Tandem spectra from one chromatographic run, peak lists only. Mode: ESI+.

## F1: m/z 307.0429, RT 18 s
strong (>30%): 175.001 307.042
medium (5-30%): 164.082 174.039 175.022 190.012

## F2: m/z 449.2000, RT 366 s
strong (>30%): 154.942 172.952 210.968 228.978 449.198
medium (5-30%): 84.937 136.931 190.963 212.983 431.186

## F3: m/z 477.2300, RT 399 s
strong (>30%): 154.942 172.952 210.968 228.978 477.228
medium (5-30%): 136.931 150.070 190.963 246.987 337.274
weak (<5%): 50.998

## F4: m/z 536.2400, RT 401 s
strong (>30%): 213.956 269.982
medium (5-30%): 104.107 184.074 195.946 226.941

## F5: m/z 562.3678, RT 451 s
strong (>30%): 55.935 71.930 72.937 90.948 151.977 251.073 256.075 269.083 306.126 308.143
medium (5-30%): 72.941 104.107 105.935 108.958 113.131 113.976 123.945 125.961 128.964 129.971 131.987 133.966 142.008 154.121 183.983 237.057 238.064 242.060 252.081 255.069 270.091 283.101 326.153 340.133 363.417 503.696

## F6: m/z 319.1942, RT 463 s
strong (>30%): 319.194
medium (5-30%): 56.965
weak (<5%): 58.987 60.947 71.952 113.948 185.049

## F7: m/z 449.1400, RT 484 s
strong (>30%): 90.977
medium (5-30%): 97.862 98.984 143.189 155.011 183.041 231.152

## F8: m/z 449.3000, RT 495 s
strong (>30%): 98.984 155.010 183.042
medium (5-30%): 80.070 281.897 394.271 429.759

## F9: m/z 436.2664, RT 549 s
strong (>30%): 113.000 169.026 436.267
weak (<5%): 57.070 93.066 159.820 168.153 329.728 336.701

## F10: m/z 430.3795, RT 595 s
strong (>30%): 164.083 165.091 430.382
medium (5-30%): 59.980 127.965 157.908 205.123 240.832 251.727

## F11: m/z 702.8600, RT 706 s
strong (>30%): 90.977 158.964 226.951
medium (5-30%): 362.926

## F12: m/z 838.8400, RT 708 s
strong (>30%): 90.977 158.964 226.952
medium (5-30%): 362.926 430.914

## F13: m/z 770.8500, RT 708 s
strong (>30%): 90.977 158.964 226.951
medium (5-30%): 362.926

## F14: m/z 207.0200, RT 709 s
strong (>30%): 115.964 133.975
medium (5-30%): 116.972 165.991 184.002

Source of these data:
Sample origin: Mus musculus
Acquired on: Q Exactive
Sample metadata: extract: methanol-water (1:1); method: reverse phase C18, positive ESI, Q Exactive; material: jejunum
Project: ABX 3D Mouse Plates 1-16
Accession: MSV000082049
